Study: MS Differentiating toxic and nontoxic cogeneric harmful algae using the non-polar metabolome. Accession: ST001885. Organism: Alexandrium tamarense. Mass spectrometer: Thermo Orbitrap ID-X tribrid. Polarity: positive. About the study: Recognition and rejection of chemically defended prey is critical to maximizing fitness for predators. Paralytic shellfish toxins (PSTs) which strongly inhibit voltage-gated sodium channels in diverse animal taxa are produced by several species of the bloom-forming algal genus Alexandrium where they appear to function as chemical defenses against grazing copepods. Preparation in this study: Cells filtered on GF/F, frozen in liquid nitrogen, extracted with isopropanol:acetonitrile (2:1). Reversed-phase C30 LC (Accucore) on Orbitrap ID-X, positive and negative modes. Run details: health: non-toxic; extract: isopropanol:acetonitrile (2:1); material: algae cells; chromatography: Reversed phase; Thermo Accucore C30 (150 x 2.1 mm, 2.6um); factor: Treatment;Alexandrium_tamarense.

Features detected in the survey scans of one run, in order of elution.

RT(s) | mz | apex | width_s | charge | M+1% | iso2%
136 | 422.355 | 5.9e5 | 6 | - | - | -
136 | 998.524 | 5.9e5 | 7 | 1 | 49 | -
136 | 732.505 | 5.5e5 | 3 | - | - | -
136 | 846.552 | 4.8e5 | 3 | 1 | 59 | -
136 | 386.378 | 4.7e5 | 3 | - | - | -
136 | 848.631 | 4.7e5 | 3 | 1 | 43 | -
136 | 818.520 | 4.6e5 | 2 | 1 | 62 | -
136 | 781.452 | 4.2e5 | 3 | 1 | 57 | -
136 | 641.144 | 4.1e5 | 2 | - | - | -
136 | 603.405 | 3.7e5 | 6 | 1 | 57 | -
136 | 994.662 | 3.6e5 | 4 | - | - | -
136 | 892.657 | 3.4e5 | 2 | 1 | 55 | -
136 | 906.571 | 3.2e5 | 5 | - | - | -
136 | 862.603 | 7.8e5 | 3 | - | - | -
136 | 669.454 | 4.1e5 | 3 | 2 | 81 | -
136 | 676.500 | 4.0e5 | 2 | - | - | -
137 | 636.447 | 1.8e6 | 3 | 1 | 37 | -
137 | 682.489 | 1.5e6 | 4 | 1 | 48 | 12
137 | 394.353 | 1.4e6 | 3 | 1 | 26 | -
137 | 786.552 | 1.0e6 | 4 | 1 | 68 | -
137 | 804.605 | 9.7e5 | 3 | 1 | 31 | -
137 | 377.326 | 6.9e5 | 3 | - | - | -
137 | 625.428 | 6.8e5 | 4 | 2 | 62 | -
137 | 647.441 | 5.3e5 | 3 | 2 | 68 | -
137 | 832.536 | 5.0e5 | 6 | 1 | 46 | -
137 | 901.564 | 4.8e5 | 8 | - | - | -
137 | 746.521 | 4.4e5 | 4 | 1 | 56 | -
137 | 696.505 | 3.4e5 | 4 | - | - | -
137 | 550.875 | 3.4e5 | 7 | - | - | -
138 | 783.552 | 1.7e6 | 3 | 1 | 59 | 19
138 | 760.578 | 1.1e6 | 3 | - | - | -
138 | 487.795 | 1.0e6 | 3 | 2 | 58 | -
138 | 350.327 | 8.0e5 | 3 | - | - | -
138 | 934.604 | 6.6e5 | 7 | - | - | -
138 | 605.420 | 6.0e5 | 3 | - | - | -
138 | 962.735 | 6.0e5 | 2 | - | - | -
138 | 932.573 | 5.8e5 | 7 | - | - | -
138 | 289.216 | 5.6e5 | 3 | - | - | -
138 | 684.468 | 4.2e5 | 4 | 1 | 59 | -
138 | 848.588 | 3.0e6 | 3 | - | - | -
